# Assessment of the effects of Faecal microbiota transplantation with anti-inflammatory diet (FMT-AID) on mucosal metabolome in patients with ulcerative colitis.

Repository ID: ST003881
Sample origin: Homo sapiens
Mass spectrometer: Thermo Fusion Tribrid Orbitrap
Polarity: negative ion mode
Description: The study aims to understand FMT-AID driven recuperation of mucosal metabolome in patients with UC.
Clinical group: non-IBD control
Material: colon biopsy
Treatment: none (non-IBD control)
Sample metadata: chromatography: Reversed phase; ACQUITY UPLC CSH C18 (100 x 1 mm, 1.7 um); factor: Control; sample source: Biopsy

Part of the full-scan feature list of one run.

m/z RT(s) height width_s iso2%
465.019 178 1.5e4 27 -
160.893 178 1.2e4 265 -
159.894 178 1.2e4 128 -
557.136 178 1.2e4 28 -
208.934 178 1.2e4 121 -
343.090 178 1.0e4 39 -
345.080 178 1.0e4 46 -
90.997 178 9.0e3 18 -
427.007 178 8.1e3 21 -
412.043 178 7.9e3 30 -
139.040 178 7.0e3 32 -
387.033 178 6.6e3 23 -
244.962 178 6.2e3 11 -
383.085 178 6.2e3 7 -
66.768 178 5.2e3 11 -
318.061 180 1.1e4 46 -
173.118 180 7.8e3 39 -
448.994 180 6.6e3 16 -
237.062 180 6.0e3 18 -
369.000 182 3.3e4 179 -
366.999 182 1.1e4 23 -
380.016 182 8.3e3 73 -
184.890 182 7.7e3 64 -
213.880 182 7.5e3 16 -
299.919 182 5.8e3 16 -
190.888 184 1.1e4 202 -
232.029 184 9.4e3 16 -
240.871 184 8.3e3 76 -
207.015 186 5.5e4 154 -
76.012 186 1.9e4 131 -
187.889 186 8.0e3 58 -
466.989 186 7.4e3 30 -
283.913 186 6.5e3 32 -
248.078 186 6.3e3 41 -
420.251 186 6.2e3 27 -
338.067 187 1.4e4 16 -
238.870 187 6.8e3 46 -
322.887 187 5.7e3 9 -
75.016 187 5.4e3 16 -
116.931 189 1.4e4 71 -
219.931 189 9.7e3 121 -
152.986 189 9.0e3 19 -
75.009 189 7.7e3 12 -
112.051 189 6.9e3 50 -
149.045 189 6.0e3 21 -
304.068 191 8.0e4 21 -
286.057 191 3.9e4 23 -
349.044 191 1.3e4 115 -
378.081 191 1.1e4 12 -
75.010 191 7.5e3 11 -
322.072 191 7.1e3 12 -
195.906 191 5.8e3 14 -
259.130 191 5.5e3 7 -
655.109 193 6.7e4 20 -
67.905 193 6.5e4 18 -
649.092 193 6.2e4 18 -
306.077 193 3.5e4 20 -
67.906 193 2.0e4 18 -
637.601 193 8.8e3 9 -
278.880 193 8.6e3 69 -
70.347 193 8.3e3 14 -
234.977 193 7.1e3 50 -
254.982 193 5.6e3 18 -
145.014 193 5.6e3 18 -
664.057 194 6.7e4 21 -
709.112 194 5.1e4 20 13
671.074 194 2.4e4 20 -
711.070 194 1.9e4 18 -
732.044 194 1.4e4 18 -
611.174 194 1.3e4 12 -
68.016 194 1.3e4 16 -
240.052 194 1.2e4 64 -
326.050 194 1.1e4 27 -
739.062 194 9.7e3 16 -
611.169 194 9.1e3 14 -
369.861 194 7.1e3 67 -
216.854 194 6.9e3 14 -
322.115 194 6.5e3 12 -
237.917 194 6.3e3 16 -
135.902 194 6.1e3 25 -
132.012 194 5.8e3 25 -
630.119 194 5.4e3 14 -
194.013 194 5.3e3 18 -
194.906 196 3.8e4 41 -
238.913 196 2.2e4 28 -
216.909 196 2.0e4 145 -
731.094 196 1.5e4 20 -
677.091 196 1.5e4 23 -
348.037 196 1.2e4 101 -
218.067 196 1.2e4 16 -
305.018 196 1.2e4 53 -
307.034 196 1.0e4 105 -
509.093 196 8.4e3 34 -
231.099 196 8.3e3 16 -
753.077 196 6.9e3 7 -
112.004 196 6.5e3 74 -
252.904 196 5.6e3 18 -
233.911 196 5.4e3 18 -
348.043 198 8.7e4 112 -
360.971 198 2.6e4 126 -
445.008 198 1.6e4 89 -
261.851 198 1.4e4 115 -
419.988 198 1.2e4 44 -
139.004 198 6.9e3 58 -
196.062 198 6.8e3 19 -
347.053 198 6.7e3 57 -
169.051 198 6.3e3 12 -
254.939 198 5.5e3 9 -
166.998 198 4.7e3 9 -
89.026 200 2.1e4 44 -
97.959 200 1.4e4 320 -
404.179 200 8.5e3 16 -
75.010 200 7.3e3 30 -
359.853 202 1.4e4 76 -
437.009 202 1.2e4 90 -
375.878 202 1.0e4 74 -
166.943 202 8.3e3 90 -
164.895 202 7.5e3 105 -
202.072 202 6.8e3 48 -
182.046 202 6.3e3 21 -
144.030 202 5.2e3 27 -
303.055 203 2.2e4 44 -
372.901 203 1.4e4 82 -
418.980 203 1.2e4 43 -
114.990 203 7.7e3 30 -
425.997 203 7.5e3 32 -
237.908 203 7.3e3 34 -
328.904 203 6.5e3 27 -
91.235 203 6.5e3 16 -
315.834 203 5.9e3 23 -
418.030 205 3.4e4 46 -
316.948 205 1.5e4 82 -
98.025 205 1.4e4 407 -
440.012 205 1.4e4 25 -
377.041 205 1.1e4 83 -
188.888 205 8.2e3 101 -
213.880 205 7.2e3 18 -
196.941 205 6.0e3 16 -
241.883 207 6.6e4 112 -
369.022 207 4.8e4 106 -
248.900 207 3.6e4 90 -
291.865 207 2.8e4 87 -
98.964 207 1.9e4 291 -
205.936 207 1.7e4 110 -
322.066 207 1.3e4 50 -
579.027 207 1.3e4 242 -
410.032 207 1.3e4 41 -
325.862 207 1.1e4 67 -
90.996 207 9.9e3 50 -
340.993 207 9.3e3 133 -
219.078 207 8.4e3 14 -
163.897 207 8.0e3 14 -
155.071 207 7.2e3 16 -
446.965 207 6.0e3 14 -
300.862 207 5.1e3 14 -
342.044 209 8.4e4 55 -
339.992 209 2.4e4 154 -
404.015 209 1.7e4 46 -
163.941 209 1.1e4 268 -
415.027 209 1.1e4 87 -
171.947 209 1.0e4 66 -
662.102 209 9.3e3 11 -
221.082 209 8.9e3 64 -
208.974 209 7.6e3 44 -
116.931 209 7.4e3 9 -
203.936 209 7.0e3 18 -
211.061 209 7.0e3 51 -
440.889 209 6.8e3 28 -
75.010 209 5.8e3 19 -
98.956 210 8.9e4 359 -
91.005 210 4.9e4 23 -
292.140 210 4.7e4 28 -
391.016 210 3.6e4 37 -
383.115 210 2.7e4 12 -
365.884 210 1.9e4 78 -
281.027 212 2.0e4 32 -
211.001 212 8.7e3 44 -
555.108 212 8.6e3 7 -
160.070 212 7.9e3 43 -
440.962 212 7.8e3 11 -
360.128 212 7.4e3 23 -
216.919 212 6.0e3 12 -
449.026 212 5.3e3 12 -
99.045 214 1.3e4 53 -
209.927 214 1.2e4 117 -
202.108 214 1.0e4 30 -
235.083 214 9.2e3 9 -
153.019 214 8.8e3 113 -
143.935 214 8.1e3 43 -
198.041 214 7.9e3 25 -
268.869 214 7.4e3 30 -
232.945 214 7.4e3 37 -
168.030 214 7.4e3 37 -
179.071 214 6.0e3 11 -
422.088 214 5.6e3 16 -
429.127 216 8.4e4 14 -
233.931 216 3.0e4 314 -
309.870 216 1.8e4 85 -
148.919 216 1.1e4 103 -
497.114 216 1.0e4 16 -
158.893 216 8.0e3 99 -
352.114 216 7.7e3 30 -
470.059 216 7.2e3 11 -
452.987 216 6.9e3 27 -
174.960 216 5.7e3 30 -
102.019 217 1.6e4 391 -
187.109 217 9.7e3 32 -
273.073 217 8.2e3 14 -
480.067 217 6.5e3 14 -
186.929 219 4.6e4 108 -
254.917 219 1.7e4 92 -
430.992 219 1.2e4 101 -
79.957 219 1.2e4 314 -
291.884 219 1.0e4 108 -
227.894 219 7.4e3 30 -
201.906 219 6.6e3 16 -
588.075 219 6.6e3 21 -
322.887 219 6.3e3 27 -
306.938 219 5.5e3 14 -
372.107 219 5.4e3 16 -
475.132 221 1.3e4 18 -
119.947 221 8.9e3 41 -
460.018 221 7.8e3 27 -
232.915 221 7.4e3 37 -
370.025 221 6.9e3 14 -
284.991 221 6.9e3 27 -
158.941 221 6.8e3 34 -
265.851 221 6.6e3 28 -
243.947 221 6.4e3 39 -
283.913 221 6.2e3 18 -
226.966 221 6.2e3 12 -
191.056 223 6.2e4 12 -
378.919 223 1.8e4 35 -
773.198 223 1.8e4 12 -
102.933 223 7.0e3 12 -
336.891 223 4.7e3 14 -
378.098 225 5.9e4 16 -
310.931 225 4.1e4 89 -
248.961 225 3.8e4 103 -
363.035 225 2.6e4 46 -
384.033 225 2.2e4 25 -
379.057 225 1.9e4 35 -
259.044 225 1.4e4 14 -
316.887 225 1.3e4 35 -
228.997 225 1.2e4 124 -
276.018 225 1.1e4 34 -
260.024 225 9.5e3 43 -
198.885 225 9.3e3 69 -
587.030 225 8.0e3 34 -
286.970 225 6.7e3 27 -
174.002 225 6.5e3 25 -
139.015 225 5.4e3 23 -
248.078 225 5.4e3 7 -
266.090 226 5.6e4 12 -
356.121 226 4.3e4 11 -
411.012 226 2.9e4 20 -
332.099 226 2.1e4 48 -
342.106 226 1.8e4 20 -
380.083 226 1.3e4 9 -
366.015 226 1.2e4 11 -
384.026 226 9.6e3 23 -
312.084 226 9.2e3 16 -
430.038 226 8.1e3 18 -
363.048 226 7.9e3 16 -
201.113 226 6.2e3 16 -
91.013 228 3.7e4 34 -
91.002 228 3.2e4 11 -
313.092 228 2.9e4 11 -
317.099 228 1.9e4 11 -
89.027 228 9.7e3 12 -
330.082 228 9.2e3 12 -
208.054 228 7.5e3 121 -
90.994 230 4.0e4 32 -
534.171 230 3.5e4 9 -
548.104 230 2.6e4 16 -
267.024 232 4.5e4 7 -
267.122 232 3.5e4 16 -
127.040 232 2.4e4 50 -
453.076 232 1.9e4 20 -
237.092 232 1.7e4 20 -
89.015 232 1.6e4 57 -
177.077 232 1.3e4 30 -
88.004 232 1.2e4 490 -
533.006 232 1.0e4 18 -
96.949 232 1.0e4 178 -
116.914 232 9.0e3 110 -
137.035 232 6.7e3 74 -
403.049 233 8.8e4 18 -
479.984 233 2.3e4 16 -
413.132 233 2.1e4 9 -
267.091 233 1.3e4 12 -
267.057 233 1.1e4 9 -
379.087 233 9.8e3 14 -
267.104 233 9.2e3 7 -
196.985 233 7.8e3 50 -
169.051 233 5.6e3 23 -
387.023 235 8.5e4 16 -
385.009 235 7.7e4 11 -
135.031 235 5.3e4 16 -
596.171 235 5.3e4 9 -
365.050 235 5.2e4 12 -
366.999 235 5.0e4 9 -
313.079 235 5.0e4 11 -
357.105 235 4.2e4 11 -
325.032 235 4.1e4 16 -
633.122 235 3.9e4 9 -
313.040 235 3.7e4 9 -
803.236 235 3.5e4 7 -
619.107 235 3.3e4 9 -
465.019 235 3.2e4 18 -
625.124 235 3.1e4 11 -
571.131 235 3.0e4 9 -
615.121 235 2.5e4 12 -
588.065 235 2.3e4 7 -
630.132 235 2.3e4 12 -
343.090 235 2.3e4 11 -
66.768 235 2.2e4 12 -
415.004 235 2.1e4 14 -
352.051 235 1.7e4 16 -
406.991 235 1.7e4 14 -
451.121 235 1.6e4 20 -
655.104 235 1.4e4 7 -
351.035 235 1.3e4 12 -
66.769 235 1.2e4 9 -
614.137 235 1.1e4 9 -
417.952 235 1.1e4 12 -
591.110 235 1.1e4 14 -
336.058 235 1.0e4 11 -
327.029 235 1.0e4 9 -
331.066 235 9.9e3 9 -
482.130 235 9.8e3 9 -
541.954 235 7.4e3 7 -
393.020 235 6.3e3 11 -
383.043 235 6.0e3 7 -
399.116 237 9.0e4 9 -
267.082 237 8.3e4 9 -
380.052 237 7.1e4 12 -
627.086 237 6.4e4 9 -
572.147 237 4.7e4 9 -
87.045 237 4.5e4 12 -
318.061 237 4.3e4 12 -
267.063 237 3.7e4 9 -
345.080 237 3.4e4 12 -
283.082 237 2.8e4 14 -
427.007 237 2.6e4 11 -
412.043 237 2.5e4 14 -
461.979 237 2.5e4 16 -
421.098 237 2.4e4 9 -
586.142 237 2.1e4 7 -
414.127 237 1.8e4 7 -
400.020 237 1.8e4 9 -
740.188 237 1.8e4 12 -
648.133 237 1.7e4 9 -
402.034 237 1.5e4 12 -
380.060 237 1.3e4 44 -
230.960 237 1.2e4 7 -
640.135 237 1.2e4 7 -
410.001 237 1.1e4 11 -
401.967 237 1.0e4 11 -
302.136 237 7.0e3 9 -
649.068 237 6.9e3 7 -
199.022 239 5.0e4 18 -
235.082 239 3.7e4 12 -
91.013 239 3.3e4 12 -
418.060 239 2.1e4 18 -
214.987 239 1.9e4 14 -
221.004 239 1.8e4 16 -
369.590 239 1.6e4 9 -
471.036 239 1.4e4 21 -
275.957 239 1.4e4 16 -
250.984 239 1.3e4 12 -
455.011 239 1.1e4 21 -
480.030 239 8.5e3 11 -
448.994 239 8.5e3 16 -
173.009 239 7.6e3 12 -
501.966 239 6.5e3 16 -
173.538 241 3.4e4 18 -
454.193 241 1.7e4 14 -
202.072 241 1.1e4 48 -
282.975 241 8.1e3 12 -
243.062 241 6.1e3 7 -
163.061 242 7.4e4 11 -
91.013 242 4.1e4 25 -
231.049 242 1.9e4 9 -
189.067 242 1.3e4 27 -
160.007 242 1.1e4 27 -
259.023 242 6.2e3 21 -
270.073 244 2.7e4 16 -
252.063 244 9.5e3 14 -
91.235 244 9.3e3 25 -
380.016 244 8.1e3 9 -
211.061 244 7.4e3 87 -
303.066 244 6.9e3 11 -
420.251 244 6.7e3 11 -
197.059 244 6.6e3 12 -
90.908 244 5.4e3 7 -
497.114 246 4.4e4 9 -
91.002 246 3.6e4 20 -
527.094 246 2.3e4 7 -
486.221 246 2.2e4 7 -
